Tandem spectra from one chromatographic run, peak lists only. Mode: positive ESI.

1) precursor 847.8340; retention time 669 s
s, above 50% of base peak at m/z 847.8383, 665.4450, 607.4039, 103.0754, 115.0750, 447.2912.
m, 10-50% at m/z 723.4773, 175.1348, 651.4294, 549.3597, 782.5266, 117.0916, 812.2960, 505.3322, 433.2771, 173.1171, 591.3783, 233.1761, 781.5243, 569.3772, 491.3187, 679.4568, 635.4271, 666.4500, 621.4208, 811.5410, 709.4698, 482.3130.

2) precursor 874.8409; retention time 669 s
s, above 50% of base peak at m/z 873.1079, 874.8483.
m, 10-50% at m/z 872.8492, 665.4408, 871.8585, 871.5974, 709.4695, 872.1165, 607.4006, 837.8188, 781.5305, 117.0908, 175.1313, 753.4991, 872.3749, 838.0626, 97.0643, 869.5786, 549.3628, 723.4869, 375.2343, 161.1188, 872.6073, 870.6015, 767.5123, 591.8854, 838.8232, 621.4185.

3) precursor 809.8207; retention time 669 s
s, above 50% of base peak at m/z 563.3760, 621.4203, 665.4440, 809.8172, 737.5025, 767.5114, 679.4586, 549.3610, 807.5527, 117.0898, 233.1735, 491.3178, 807.0489, 781.5262, 723.4918, 562.3749, 505.3340.
m, 10-50% at m/z 607.4038, 375.2373, 593.3860, 331.2050, 447.2922, 622.4264, 651.4275, 389.2500, 175.1324, 680.4630, 619.4013.

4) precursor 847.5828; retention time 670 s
s, above 50% of base peak at m/z 847.5908, 447.2951, 175.1305, 161.1156, 607.4074, 665.4396, 173.1163, 549.3598, 563.3818, 621.4163, 651.4312, 622.4232, 709.4719, 117.0907, 434.2858, 505.3378, 723.4854.
m, 10-50% at m/z 511.3395, 535.3441, 825.5555, 845.5857, 219.1586, 461.2999, 724.4976, 839.5694, 753.4986, 843.3241, 678.4460.

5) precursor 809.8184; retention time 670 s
s, above 50% of base peak at m/z 723.4899, 175.1336, 505.3349, 607.4077, 117.0910, 767.5155, 621.4227, 447.2909, 809.8263, 665.4406, 679.4583.
m, 10-50% at m/z 173.1176, 563.3745, 737.4998, 781.5297, 709.4772, 157.1218, 795.5438, 233.1746, 161.1160, 186.1216, 291.2163, 806.8044, 431.2758, 389.2464, 511.3322, 506.3433, 753.5002.

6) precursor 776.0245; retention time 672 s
s, above 50% of base peak at m/z 776.0292.
m, 10-50% at m/z 175.1333, 665.4427, 621.4202, 723.4881, 607.3997, 117.0923, 767.5129, 679.4584, 563.3752, 709.4742, 447.2965, 389.2544, 549.3611, 505.3340, 774.2916, 724.4901, 546.3539, 491.3142, 161.1171, 737.5114, 773.2935, 550.3641, 773.8134, 233.1747, 651.4153, 373.2344, 547.3615.

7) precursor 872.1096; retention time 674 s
s, above 50% of base peak at m/z 872.1140, 117.0908, 607.4056, 709.4713, 173.1174, 825.5554, 679.4579, 665.4401, 161.1175.
m, 10-50% at m/z 389.2465, 869.5861, 115.0751, 723.4839, 608.4130, 671.4477, 811.5364, 584.8815, 593.3873, 549.3621, 837.5631, 555.3568, 433.2804, 563.3688, 475.3102, 652.4265, 491.3161, 143.1070, 259.1687.

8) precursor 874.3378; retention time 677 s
s, above 50% of base peak at m/z 874.3386.
m, 10-50% at m/z 872.3602, 607.4024, 723.4828, 872.1128, 117.0915, 872.5839, 695.4557, 173.1167, 811.5337, 665.4443, 563.3759, 871.5858, 621.4139, 781.5282, 504.3249, 870.5926, 549.3639, 115.0758, 161.1172, 593.3896, 838.3227, 753.4841, 709.4670, 505.3326, 651.4283, 175.1323, 767.5151.

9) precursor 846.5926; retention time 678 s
s, above 50% of base peak at m/z 175.1334, 607.4022, 117.0910, 679.4606, 709.4736, 505.3369, 563.3765, 846.5915, 491.3168, 782.5273, 737.5035, 665.4419.
m, 10-50% at m/z 447.2925, 97.0638, 825.5558, 767.5110, 549.3607, 147.1019, 593.3864, 389.2517, 504.3231, 637.4122, 723.4849, 115.0762, 157.1208, 161.1167, 433.2780, 208.1367.

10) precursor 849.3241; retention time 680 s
s, above 50% of base peak at m/z 849.3260.
m, 10-50% at m/z 847.5837, 847.3436, 607.4009, 549.3594, 812.5352, 115.0760, 505.3315, 812.3059, 709.4766, 175.1350, 839.5700, 161.1175, 173.1182, 447.2910, 825.5521, 117.0898, 846.0853, 649.4200, 781.5271, 446.2849, 375.2351, 812.8000, 812.0496, 723.4890, 402.2603, 143.1053, 491.3190.

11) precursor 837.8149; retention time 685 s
s, above 50% of base peak at m/z 837.8184.
m, 10-50% at m/z 607.4025, 723.4883, 117.0907, 549.3607, 835.3354, 835.5825, 665.4415, 563.3745, 679.4571, 781.5267, 175.1328, 621.4162, 836.0858, 505.3340, 511.3378, 709.4673, 620.4067, 724.4918, 389.2487, 562.3677, 666.4467, 219.1562, 651.4287, 795.5355, 433.2796, 767.5131, 835.8412.

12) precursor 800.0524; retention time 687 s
s, above 50% of base peak at m/z 723.4863, 607.4028, 800.0524, 233.1734, 447.2939, 175.1334, 563.3792, 798.2939, 117.0934, 621.4174, 798.0315, 665.4498, 796.5449, 679.4618, 737.5068, 781.5299, 491.3208.
m, 10-50% at m/z 433.2700, 505.3360, 431.2752, 453.2882, 173.1182, 680.4692, 549.3615, 547.3556, 738.5114, 797.7993, 506.3371.

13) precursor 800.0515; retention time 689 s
s, above 50% of base peak at m/z 800.0569, 175.1341, 679.4626, 621.4143, 563.3766, 665.4447, 460.2992, 798.0338, 798.2838, 607.4070, 117.0896, 796.0418.
m, 10-50% at m/z 491.3218, 233.1712, 161.1185, 723.4896, 505.3347, 796.5501, 797.5437, 143.1069, 737.5084, 266.1777, 724.4904, 797.7881, 781.5355, 231.1591, 796.8226, 540.8474.

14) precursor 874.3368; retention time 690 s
s, above 50% of base peak at m/z 874.3382.
m, 10-50% at m/z 871.5825, 872.5800, 872.3602, 872.1171, 549.3604, 665.4347, 607.4003, 871.8625, 651.4280, 179.1158, 175.1310, 679.4564, 620.4085, 781.5273, 101.0584, 838.0737, 724.4846, 825.5518, 709.4747, 837.8058, 505.3300, 115.0773, 173.1182, 608.4018, 838.3054, 795.5369, 433.2796.

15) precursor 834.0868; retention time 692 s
s, above 50% of base peak at m/z 665.4451, 781.5267, 117.0907, 723.4837, 607.4020, 767.5146, 491.3184, 115.0748, 563.3692, 161.1176, 433.2810, 175.1303, 679.4549, 549.3615, 219.1546, 621.4149.
m, 10-50% at m/z 447.2922, 103.0760, 540.3572, 173.1154, 179.1160, 737.4979, 651.4297, 709.4691, 695.4542, 666.4451, 825.5578, 389.2529.

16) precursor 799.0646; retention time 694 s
s, above 50% of base peak at m/z 489.3214, 665.4489, 621.4159, 679.4600, 795.5419, 563.3765, 781.5334, 796.5511, 173.1185, 447.2935, 179.1180, 117.0909, 505.3348, 796.8007, 737.5040, 233.1724, 723.4882, 710.4692, 799.0735, 569.3745, 491.3181, 591.3962, 607.4017, 460.2960, 161.1177, 115.0770.
m, 10-50% at m/z 186.1219, 331.2094.

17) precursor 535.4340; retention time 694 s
s, above 50% of base peak at m/z 535.4357.
w, below 10% at m/z 405.3646, 506.4243, 363.3289, 307.2598, 391.3550, 377.3423, 452.3785.

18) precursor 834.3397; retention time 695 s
s, above 50% of base peak at m/z 505.3322, 825.5528, 723.4908, 665.4453, 621.4158, 767.5144, 563.3781, 709.4736, 115.0760, 491.3207, 781.5300, 117.0915, 607.4003, 651.4309, 830.8439, 737.5093, 175.1333, 753.5016, 549.3629, 219.1571.
m, 10-50% at m/z 679.4619, 724.4911, 433.2780, 173.1173, 504.3323, 562.3718, 649.4305, 832.8215.

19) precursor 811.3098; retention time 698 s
s, above 50% of base peak at m/z 811.3135, 723.4911, 665.4414.
m, 10-50% at m/z 607.3991, 621.4176, 175.1346, 447.2868, 117.0922, 651.4302, 666.4474, 737.5020, 795.5549, 809.0386, 115.0758, 563.3710, 518.3414, 511.3276, 388.2439, 549.3634, 491.3151, 724.4916, 710.4685, 433.2754, 775.5134, 505.3343, 782.5248, 767.5125, 446.2803.

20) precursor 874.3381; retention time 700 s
s, above 50% of base peak at m/z 874.3392.
m, 10-50% at m/z 872.1100, 872.5790, 651.4327, 117.0907, 781.5299, 723.4873, 665.4437, 607.4006, 872.3710, 767.5162, 621.4136, 419.2573, 825.5540, 186.1229, 233.1762, 491.3187, 871.8669, 526.3433, 161.1179, 838.0662, 115.0750, 389.2483, 871.5887, 175.1341, 593.2668, 709.4644, 679.4606.

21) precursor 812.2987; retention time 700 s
s, above 50% of base peak at m/z 812.2990.
m, 10-50% at m/z 175.1316, 607.4046, 809.5886, 621.4102, 447.2912, 709.4634, 737.4950, 117.0909.
w, below 10% at m/z 809.8307, 680.4686, 540.3568, 115.0742, 491.3219, 810.0661, 665.4410, 723.4847, 707.4702, 424.2766, 563.3743, 373.2343, 809.5563, 143.1042, 605.3884, 313.1927, 651.4282, 549.3667, 173.1173.

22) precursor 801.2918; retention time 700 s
s, above 50% of base peak at m/z 801.2918.
m, 10-50% at m/z 799.0583, 563.3759, 797.7969, 117.0915, 679.4564, 505.3326, 389.2500, 781.5280, 115.0757, 665.4431, 549.3613, 447.2890, 651.4309, 621.4197, 723.4813, 798.5607, 798.8162, 795.5359, 737.4949, 233.1740, 798.0246, 175.1343, 547.3553, 724.4877, 796.0394, 798.2904, 433.2744.

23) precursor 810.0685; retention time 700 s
s, above 50% of base peak at m/z 781.5291, 117.0909, 175.1321, 665.4466, 563.3752, 593.3859, 505.3320, 679.4615, 810.0654, 607.4033, 447.2915, 767.5114.
m, 10-50% at m/z 550.3673, 621.4179, 637.4086, 737.4939, 807.3064, 186.1246, 418.2795, 549.3554, 395.2475, 562.3700, 569.3728, 782.5246, 723.4828, 504.3240, 678.9583, 807.5491.

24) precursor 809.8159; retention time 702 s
s, above 50% of base peak at m/z 563.3745, 809.8197, 665.4447, 621.4147, 175.1324, 679.4576, 607.4055, 549.3578, 511.3318, 117.0906, 724.4847, 491.3159, 651.4276, 593.3902, 737.5000.
m, 10-50% at m/z 433.2782, 781.5272, 505.3344, 115.0755, 709.4701, 447.2954, 736.4944, 208.1372, 179.1145, 767.5145, 805.8157, 540.3522, 173.1159.

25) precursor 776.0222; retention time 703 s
s, above 50% of base peak at m/z 776.0254.
m, 10-50% at m/z 665.4390, 723.4851, 563.3770, 621.4213, 549.3539, 175.1313, 774.2873, 679.4576, 173.1173, 117.0905, 447.2889, 505.3296, 433.2788, 564.3701, 709.4656, 680.4508, 431.2725, 737.4976, 489.3113, 389.2491, 371.2362, 770.5396, 518.3350, 720.4705, 607.3996, 774.0627.
w, below 10% at m/z 219.1619.

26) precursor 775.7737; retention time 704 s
s, above 50% of base peak at m/z 775.7751.
m, 10-50% at m/z 621.4165, 607.3993, 505.3292, 679.4633, 563.3762, 447.2943, 549.3606, 665.4426, 723.4827, 115.0738, 117.0908, 439.2957, 770.5457, 772.2651, 313.1955, 634.4056, 569.3666, 175.1328, 564.3784, 663.4456, 547.3560, 738.5073, 161.1170, 496.3260, 692.9808, 173.1172, 460.3060.

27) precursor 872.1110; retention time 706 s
s, above 50% of base peak at m/z 607.3997, 175.1321, 709.4681, 157.1055, 665.4500, 872.1185, 839.5734, 563.3737, 781.5231, 591.3895, 117.0907, 651.4237, 584.3719.
m, 10-50% at m/z 143.1064, 838.0691, 505.3376, 161.1174, 433.2776, 869.5861, 671.4564, 491.3245, 593.2794, 723.4850, 613.4017, 549.3660, 642.4240, 724.4869, 826.5726.

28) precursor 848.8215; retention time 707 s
s, above 50% of base peak at m/z 848.8216.
m, 10-50% at m/z 665.4517, 161.1177, 847.0959, 563.3751, 175.1340, 447.2931, 115.0739, 811.5414, 679.4598, 847.3177, 651.4318, 781.5237, 723.4911, 846.0699, 767.5079, 533.8605, 607.4044, 117.0909, 491.3228, 173.1189, 621.4199, 839.5723, 569.3762, 332.2139, 208.1370, 186.1224, 652.4283.

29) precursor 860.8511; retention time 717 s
s, above 50% of base peak at m/z 491.3159, 860.8585, 767.5161, 173.1165, 117.0914, 115.0773, 175.1314, 839.5670, 826.5625, 621.4189, 608.4075, 665.4422, 549.3593, 161.1159, 651.4265, 219.1605, 724.4883, 709.4689, 607.4046, 233.1748, 858.8476, 533.3409, 540.3590, 811.5384, 186.1255, 447.2947.
m, 10-50% at m/z 723.4947, 563.3751.

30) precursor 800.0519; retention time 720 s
s, above 50% of base peak at m/z 800.0533, 563.3741.
m, 10-50% at m/z 607.4011, 723.4839, 665.4459, 447.2930, 679.4611, 781.5269, 117.0910, 798.0337, 549.3570, 798.2897, 505.3328, 518.3375, 621.4191, 389.2505, 491.3198, 157.1043, 666.4459, 786.7843, 797.7893, 782.5293, 795.5464, 796.5533, 547.3597, 115.0755, 433.2741, 550.3663.

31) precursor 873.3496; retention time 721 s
s, above 50% of base peak at m/z 873.3541.
m, 10-50% at m/z 709.4725, 117.0918, 175.1326, 651.4287, 665.4437, 563.3766, 593.3831, 549.3593, 871.5988, 621.4118, 161.1151, 491.3206, 825.5553, 505.3318, 607.4036, 447.2920, 299.1876, 608.4012, 869.5843, 871.0908, 433.2768, 313.1942, 781.5262, 562.3689, 724.4816, 753.5068, 826.5594.

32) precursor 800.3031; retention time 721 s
s, above 50% of base peak at m/z 800.3024.
m, 10-50% at m/z 447.2912, 723.4860, 607.4047, 563.3757, 798.5486, 781.5262, 665.4450, 679.4607, 549.3688, 798.0495, 608.4025, 798.2873, 175.1330, 505.3340, 621.4206, 438.2869, 709.4731, 737.5002, 598.3979, 795.5497, 433.2728, 795.7978, 593.3883, 117.0902, 511.3346, 794.8120, 157.1024.

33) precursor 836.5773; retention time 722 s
s, above 50% of base peak at m/z 836.5800.
m, 10-50% at m/z 767.5120, 447.2888, 709.4651, 621.4175, 117.0926, 549.3608, 665.4469, 607.4054, 563.3773, 651.4329, 781.5333, 115.0757, 834.5691, 723.4846, 491.3187, 834.3095, 175.1331, 331.2079, 475.3090, 505.3344, 679.4586, 724.4925, 535.3453, 825.5577, 417.2662, 832.0792, 598.3973.

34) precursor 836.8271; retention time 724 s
s, above 50% of base peak at m/z 836.8326, 607.3995.
m, 10-50% at m/z 665.4437, 709.4691, 549.3617, 767.5159, 117.0918, 679.4562, 723.4851, 173.1175, 593.3889, 621.4208, 563.3745, 175.1335, 504.3298, 781.5320, 835.0854, 491.3210, 433.2710, 447.2943, 446.2826, 737.5020, 389.2563, 608.4062, 666.4513, 651.4324, 179.1173, 103.0763.

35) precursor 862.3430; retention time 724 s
s, above 50% of base peak at m/z 862.3432, 860.0800, 665.4469, 607.4005.
m, 10-50% at m/z 859.5701, 839.5684, 608.4017, 117.0914, 593.3922, 859.8308, 767.5155, 724.4913, 723.4890, 825.5591, 115.0745, 709.4688, 781.5264, 651.4277, 737.5060, 175.1338, 433.2754, 569.3732, 161.1185, 679.4632, 860.5963, 186.1231, 505.3334, 860.3283.

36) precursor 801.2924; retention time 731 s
s, above 50% of base peak at m/z 801.2966.
m, 10-50% at m/z 607.4031, 563.3755, 665.4416, 621.4194, 781.5273, 117.0909, 447.2891, 549.3602, 767.5134, 679.4593, 389.2486, 799.0712, 797.7997, 518.3410, 505.3372, 175.1328, 709.4708, 186.1238, 431.2757, 798.8055, 489.3239, 482.3124, 395.2508, 491.3224, 677.4468.
w, below 10% at m/z 598.3950, 622.4255.

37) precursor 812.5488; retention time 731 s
s, above 50% of base peak at m/z 812.5518.
m, 10-50% at m/z 810.8124, 809.8228, 563.3761, 607.4018, 549.3606, 737.4996, 233.1731, 447.2948, 651.4284, 809.5556, 679.4525, 806.5587, 505.3301, 613.4011, 540.3455, 115.0766, 255.1522, 117.0913, 482.3134, 175.1326, 97.0670, 810.0635, 389.2521, 621.4213, 431.2746, 665.4437, 807.5549.

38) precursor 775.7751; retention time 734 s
s, above 50% of base peak at m/z 775.7755.
m, 10-50% at m/z 723.4882, 563.3779, 679.4539, 175.1338, 496.3293, 607.4003, 505.3364, 621.4206, 389.2566, 665.4398, 447.2981, 549.3566, 649.4413, 737.5077, 773.3082, 620.4027, 511.8267, 155.1048, 564.3765, 233.1750, 593.3770, 518.3591, 179.1194, 770.7695, 651.4264, 157.1235, 197.1212.

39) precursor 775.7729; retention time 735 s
s, above 50% of base peak at m/z 775.7759.
m, 10-50% at m/z 607.4005, 505.3341, 621.4172, 175.1329, 117.0899, 737.5038, 774.1161, 549.3580, 665.4383, 563.3741, 773.5428, 679.4442, 767.5087, 605.3945, 447.2959, 772.5127.
w, below 10% at m/z 115.0776, 773.2878, 770.5317, 656.9236, 157.1019, 233.1747, 773.9078, 208.1384, 489.3206, 431.2789, 627.4066.

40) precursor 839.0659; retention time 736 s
s, above 50% of base peak at m/z 836.8274, 836.5773, 837.0818.
m, 10-50% at m/z 836.3256, 837.3276, 665.4451, 679.4559, 839.0713, 117.0894, 591.3884, 607.4039, 723.4852, 825.5504, 491.3177, 834.8099, 533.3444, 621.4100, 737.5007, 801.2941, 175.1295, 389.2534, 505.3313, 835.3386, 506.3362, 619.3997, 835.5924, 709.4666, 549.3602.

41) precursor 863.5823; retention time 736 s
s, above 50% of base peak at m/z 863.5839.
m, 10-50% at m/z 860.0767, 175.1315, 860.8498, 607.4069, 117.0912, 709.4766, 861.8414, 848.8134, 825.5483, 549.3597, 621.4150, 665.4455, 533.3492, 781.5289, 491.3160, 859.8333, 389.2513, 839.5778, 767.5031, 848.5592, 710.4639, 161.1164, 143.1071, 826.5586, 651.4309, 678.4471, 723.4883.

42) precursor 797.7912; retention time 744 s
s, above 50% of base peak at m/z 665.4496, 797.7805, 723.4872, 679.4589, 781.5309, 233.1756, 709.4701, 389.2467, 563.3725, 607.4026, 724.4918, 795.5462.
m, 10-50% at m/z 569.3721, 448.2933, 505.3362, 186.1244, 621.4185, 447.2920, 737.5029, 795.8138, 795.0444, 663.9410, 739.4955, 313.1994, 409.2608, 115.0747, 460.3030, 666.4474.

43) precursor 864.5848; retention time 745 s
s, above 50% of base peak at m/z 862.5931, 862.0938, 862.3464.
m, 10-50% at m/z 861.8431, 862.8418, 864.5927, 709.4700, 549.3593, 115.0751, 621.4156, 651.4378, 607.4042, 860.8489, 433.2772, 861.6118, 665.4431, 375.2354, 848.8266, 563.3714, 861.3534, 117.0919, 826.5562, 858.0934, 161.1147, 540.3492, 389.2489, 505.3350, 781.5295.

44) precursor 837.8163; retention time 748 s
s, above 50% of base peak at m/z 837.8182.
m, 10-50% at m/z 665.4453, 607.4010, 621.4144, 723.4886, 679.4609, 709.4742, 433.2769, 835.8365, 540.3565.
w, below 10% at m/z 825.5584, 724.4816, 563.3727, 389.2530, 834.0626, 801.2965, 781.5294, 491.3185, 823.2965, 835.3394, 505.3370, 115.0755, 835.0800, 173.1177, 117.0921, 518.3417, 504.3254, 767.5137.

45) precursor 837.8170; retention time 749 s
s, above 50% of base peak at m/z 837.8187.
m, 10-50% at m/z 433.2771, 651.4255, 505.3354, 723.4869, 665.4464, 835.5938, 709.4683, 825.5574, 781.5301.
w, below 10% at m/z 679.4649, 835.3314, 767.5149, 666.4554, 621.4251, 607.4007, 475.3130, 795.5461, 117.0923, 317.1954, 491.3161, 115.0759, 549.3612, 678.4429, 431.2809, 680.4618, 606.3931, 801.2949.

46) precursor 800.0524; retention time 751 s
s, above 50% of base peak at m/z 800.0563, 665.4467.
m, 10-50% at m/z 549.3632, 723.4884, 607.4019, 505.3337, 563.3737, 621.4147, 175.1341, 447.2957, 679.4588, 798.0320, 737.5063, 680.4602, 157.1191, 564.3783, 781.5275, 547.3646, 115.0751, 598.3943, 795.8043, 795.5469, 460.2996, 767.5118, 622.4246, 550.3629, 627.4158, 604.3974.

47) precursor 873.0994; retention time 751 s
s, above 50% of base peak at m/z 873.1013, 665.4387, 709.4700, 837.8143, 607.3965, 613.4035, 504.3272, 838.0643.
m, 10-50% at m/z 710.4760, 219.1612, 651.4283, 117.0918, 115.0763, 505.3362, 871.5734, 233.1768, 549.3616, 606.4067, 723.4889, 837.5654, 620.9174, 389.2506, 577.3705, 445.2826, 179.1141, 386.2461, 723.0226, 781.5309.

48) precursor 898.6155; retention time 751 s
s, above 50% of base peak at m/z 723.4816, 898.6217, 491.3171, 883.5917, 117.0916, 897.1119, 447.2942, 825.5503, 622.4059, 433.2706, 665.4493, 161.1172, 724.4896, 863.5791, 607.4014, 637.4169, 173.1171, 613.4020.
m, 10-50% at m/z 710.4742, 535.3524, 175.1319, 885.5919, 709.4682, 562.3596, 219.1616, 700.9514, 767.4996, 446.2995.

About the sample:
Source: Cyanobacteria
Instrument: maXis
Project: Cyanobacteria Plate 32 33 34
